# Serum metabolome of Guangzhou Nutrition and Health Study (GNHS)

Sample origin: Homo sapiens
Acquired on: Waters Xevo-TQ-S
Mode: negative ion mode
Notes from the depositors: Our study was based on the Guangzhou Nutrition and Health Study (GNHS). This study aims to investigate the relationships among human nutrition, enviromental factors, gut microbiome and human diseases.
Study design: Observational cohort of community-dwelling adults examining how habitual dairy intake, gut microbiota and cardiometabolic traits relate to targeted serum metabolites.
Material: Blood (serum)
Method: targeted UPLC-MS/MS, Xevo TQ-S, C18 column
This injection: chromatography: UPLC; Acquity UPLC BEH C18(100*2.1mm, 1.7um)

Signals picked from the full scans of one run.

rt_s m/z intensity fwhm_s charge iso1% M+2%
219 264.000 1.6e4 2 - - -
221 268.000 7.6e3 7 - - -
223 208.000 1.7e4 2 - - -
223 265.000 1.1e4 1 - - -
224 264.000 6.0e4 4 - - -
225 237.800 9.7e3 4 - - -
227 313.900 1.4e5 4 - - -
227 320.096 2.5e5 3 - - -
231 208.000 7.2e4 2 - - -
232 288.800 2.2e5 3 - - -
232 265.000 1.5e4 4 - - -
232 268.000 8.6e3 3 - - -
233 237.800 3.9e5 2 - - -
233 283.800 4.0e4 2 - - -
237 264.000 1.5e4 3 - - -
238 208.000 1.1e4 1 - - -
242 237.800 2.1e4 2 - - -
242 265.000 4.3e5 3 - - -
245 237.800 8.8e3 1 - - -
246 264.000 1.4e4 3 - - -
248 258.000 1.5e4 1 - - -
250 265.000 4.4e6 3 - - -
250 268.000 3.3e6 2 - - -
250 253.900 9.6e3 3 - - -
251 208.000 1.3e4 2 - - -
251 284.000 1.9e5 9 - - -
253 264.000 7.9e3 3 - - -
255 252.000 1.2e5 4 - - -
257 208.000 1.0e4 1 - - -
257 253.900 4.1e3 4 - - -
257 268.000 1.5e4 1 - - -
258 237.800 4.1e6 3 - - -
258 264.000 1.9e4 3 - - -
258 355.100 1.7e4 2 - - -
